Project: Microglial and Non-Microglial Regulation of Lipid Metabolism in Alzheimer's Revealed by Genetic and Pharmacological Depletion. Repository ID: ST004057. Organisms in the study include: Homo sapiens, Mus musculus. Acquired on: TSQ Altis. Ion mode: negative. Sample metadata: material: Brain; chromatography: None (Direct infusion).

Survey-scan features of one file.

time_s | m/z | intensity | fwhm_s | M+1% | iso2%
2 | 864.6 | 1.3e5 | 3 | - | -
2 | 850.4 | 9.9e4 | 3 | - | -
2 | 986.8 | 6.0e4 | 2 | - | -
2 | 984.0 | 5.6e4 | 4 | - | -
2 | 809.3 | 4.9e4 | 3 | - | -
2 | 875.5 | 4.9e4 | 4 | - | -
2 | 906.6 | 4.4e4 | 4 | - | -
2 | 951.4 | 3.8e4 | 2 | - | -
2 | 905.5 | 3.7e4 | 4 | - | -
2 | 927.7 | 3.6e4 | 3 | 65 | -
2 | 819.6 | 3.5e4 | 7 | - | -
2 | 873.6 | 3.0e4 | 4 | - | -
2 | 953.6 | 3.0e4 | 5 | - | -
2 | 959.5 | 2.9e4 | 3 | - | -
2 | 680.2 | 1.0e5 | 3 | - | -
2 | 677.2 | 7.8e4 | 4 | - | -
2 | 629.3 | 7.8e4 | 4 | 64 | -
2 | 946.6 | 7.6e4 | 3 | - | -
2 | 628.4 | 7.3e4 | 4 | - | -
2 | 725.8 | 7.0e4 | 4 | - | -
2 | 782.5 | 6.7e4 | 6 | - | -
2 | 920.3 | 6.7e4 | 3 | 76 | -
2 | 672.9 | 6.6e4 | 4 | - | -
2 | 697.5 | 6.3e4 | 5 | - | -
2 | 643.1 | 6.1e4 | 3 | - | -
2 | 610.3 | 6.0e4 | 3 | - | -
2 | 784.9 | 5.9e4 | 5 | - | -
2 | 637.4 | 5.8e4 | 5 | - | -
2 | 783.4 | 5.5e4 | 4 | - | -
2 | 973.6 | 5.0e4 | 3 | - | -
2 | 638.0 | 4.9e4 | 4 | - | -
2 | 903.4 | 4.9e4 | 3 | - | -
2 | 917.6 | 4.8e4 | 4 | - | -
2 | 968.6 | 4.7e4 | 3 | - | -
2 | 965.5 | 4.7e4 | 5 | - | -
2 | 612.2 | 4.5e4 | 4 | - | -
2 | 743.7 | 4.4e4 | 6 | - | -
2 | 943.4 | 4.3e4 | 3 | - | -
2 | 913.5 | 4.0e4 | 4 | - | -
2 | 675.1 | 3.7e4 | 5 | - | -
2 | 931.8 | 3.5e4 | 3 | - | -
2 | 690.1 | 3.1e4 | 5 | - | -
2 | 948.8 | 3.0e4 | 6 | - | -
2 | 741.3 | 2.6e4 | 2 | - | -
2 | 739.9 | 2.6e4 | 4 | - | -
2 | 828.1 | 1.6e4 | 6 | - | -
3 | 722.5 | 1.1e5 | 3 | - | -
3 | 716.5 | 1.1e5 | 3 | - | -
3 | 804.4 | 9.8e4 | 4 | - | -
3 | 647.1 | 9.5e4 | 2 | - | -
3 | 759.8 | 8.4e4 | 4 | - | -
3 | 841.6 | 7.9e4 | 4 | - | -
3 | 725.3 | 7.5e4 | 4 | - | -
3 | 719.5 | 7.5e4 | 2 | - | -
3 | 659.6 | 7.3e4 | 5 | - | -
3 | 732.5 | 7.1e4 | 5 | - | -
3 | 666.7 | 6.9e4 | 4 | - | -
3 | 662.3 | 6.9e4 | 3 | - | -
3 | 702.3 | 6.8e4 | 3 | - | -
3 | 648.2 | 6.7e4 | 3 | - | -
3 | 718.6 | 6.6e4 | 5 | - | -
3 | 724.4 | 6.5e4 | 3 | - | -
3 | 668.1 | 6.5e4 | 2 | - | -
3 | 704.6 | 6.4e4 | 5 | 44 | -
3 | 606.8 | 6.3e4 | 3 | - | -
3 | 663.8 | 6.3e4 | 3 | - | -
3 | 621.3 | 6.2e4 | 6 | - | -
3 | 626.5 | 6.1e4 | 4 | - | -
3 | 660.3 | 6.0e4 | 3 | - | -
3 | 604.8 | 5.8e4 | 5 | - | -
3 | 664.7 | 5.8e4 | 3 | - | -
3 | 715.6 | 5.5e4 | 4 | - | -
3 | 730.7 | 5.5e4 | 4 | - | -
3 | 734.5 | 5.4e4 | 4 | - | -
3 | 623.0 | 5.3e4 | 3 | - | -
3 | 667.3 | 5.1e4 | 5 | - | -
3 | 691.8 | 4.7e4 | 6 | - | -
3 | 801.1 | 4.6e4 | 4 | - | -
3 | 703.7 | 4.6e4 | 4 | - | -
3 | 735.4 | 4.3e4 | 4 | - | -
3 | 673.5 | 3.9e4 | 5 | - | -
3 | 635.3 | 3.1e4 | 4 | - | -
3 | 645.5 | 2.8e4 | 6 | - | -
3 | 891.2 | 2.8e4 | 5 | - | -
3 | 641.6 | 2.6e4 | 5 | - | -
3 | 618.3 | 2.1e4 | 5 | - | -
3 | 897.6 | 1.9e4 | 6 | - | -
3 | 707.3 | 1.7e4 | 6 | - | -
3 | 946.0 | 9.4e3 | 6 | - | -
8 | 978.4 | 6.4e4 | 18 | 71 | -
8 | 741.1 | 2.4e4 | 5 | - | -
9 | 726.6 | 1.8e5 | 5 | - | -
9 | 724.6 | 1.1e5 | 2 | - | -
9 | 828.6 | 8.3e4 | 7 | - | -
9 | 712.2 | 7.8e4 | 6 | - | -
9 | 655.7 | 7.5e4 | 9 | - | -
9 | 631.3 | 6.7e4 | 13 | - | -
9 | 870.2 | 6.7e4 | 13 | 84 | -
9 | 701.8 | 6.6e4 | 9 | - | -
9 | 941.7 | 5.5e4 | 11 | - | -
